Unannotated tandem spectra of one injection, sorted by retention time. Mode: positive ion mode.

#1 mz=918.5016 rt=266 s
strong (>30%): 789.996 918.509
medium (5-30%): 168.068 274.096 330.199 396.330

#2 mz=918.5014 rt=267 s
strong (>30%): 918.502
medium (5-30%): 162.125 545.959 677.965 789.980 900.486

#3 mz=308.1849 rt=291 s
strong (>30%): 108.044 156.077 249.112 308.183
medium (5-30%): 123.044 147.079 154.064 156.011 165.089 173.059 218.023 230.078 245.107 250.116

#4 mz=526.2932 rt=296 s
strong (>30%): 163.060 295.101 325.110 416.353 417.355
medium (5-30%): 97.028 115.038 127.037 133.047 145.050 164.065 241.072 255.210 259.076

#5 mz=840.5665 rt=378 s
strong (>30%): 431.276
medium (5-30%): 355.262 356.266 432.280 819.589 840.564
weak (<5%): 357.270 373.272 374.278 375.279 427.322 433.282 449.286 820.590

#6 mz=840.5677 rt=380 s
strong (>30%): 431.277 432.281
medium (5-30%): 355.263 356.265 433.283 840.565
weak (<5%): 357.268 373.270 374.276 426.322 427.323 428.327 449.288 819.591

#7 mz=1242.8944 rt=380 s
strong (>30%): 355.263 373.273 426.322 834.606 835.611
medium (5-30%): 356.265 374.276 375.278 391.283 427.321 817.585 818.578 836.613 839.568

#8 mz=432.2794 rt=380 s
strong (>30%): 432.281
medium (5-30%): 356.276 430.316

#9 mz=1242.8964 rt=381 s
strong (>30%): 355.261 373.273 374.276 426.322 817.583 834.612 835.608
medium (5-30%): 356.268 391.283 427.324 799.569 818.599 819.578 836.606

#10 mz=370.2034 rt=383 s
strong (>30%): 355.262
medium (5-30%): 105.067 157.099 159.120 183.115 185.131 199.150 207.138 213.163 239.182 245.155 254.202 337.249 370.198

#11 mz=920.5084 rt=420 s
strong (>30%): 417.340 418.335 789.986

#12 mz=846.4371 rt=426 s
strong (>30%): 119.086 415.211 416.213 432.236 437.192
medium (5-30%): 120.087 129.054 135.081 147.062 281.137 282.136 417.212 433.237 438.188

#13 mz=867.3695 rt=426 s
strong (>30%): 453.168
medium (5-30%): 454.167 455.167
weak (<5%): 437.180

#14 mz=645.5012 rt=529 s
strong (>30%): 324.289 345.237 346.272
medium (5-30%): 325.291 347.274 348.278
weak (<5%): 137.130 263.240 306.264 307.267 319.229

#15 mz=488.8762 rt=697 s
strong (>30%): 305.130 361.192 473.314
medium (5-30%): 249.066 250.071 294.937 306.135 362.194 417.255 418.254 474.319
weak (<5%): 200.953 353.925

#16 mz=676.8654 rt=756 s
strong (>30%): 495.264 663.452
medium (5-30%): 439.204 551.330 607.384 664.455
weak (<5%): 200.953 336.924 383.140 440.203 496.268 552.334 608.390

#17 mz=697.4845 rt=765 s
strong (>30%): 697.483
medium (5-30%): 257.211 258.208 286.246 306.279 313.274 314.270 441.245 469.283 496.439 497.305 498.315
weak (<5%): 201.183 285.243

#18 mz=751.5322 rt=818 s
strong (>30%): 751.533
medium (5-30%): 211.202 285.243 286.241 339.289 340.290 469.271 470.273 523.323 525.345 550.499 617.452

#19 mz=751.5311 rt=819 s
strong (>30%): 751.534
medium (5-30%): 285.216 285.239 286.245 340.292 469.278 470.273 471.295 523.327 524.326 550.491 551.488
weak (<5%): 341.287 569.508

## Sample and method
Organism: Homo sapiens
MS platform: maXis
Study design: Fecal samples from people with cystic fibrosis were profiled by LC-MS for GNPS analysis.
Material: feces
Clinical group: cystic fibrosis
Project: CF Fecal study
Keywords: cystic fibrosis, fecal
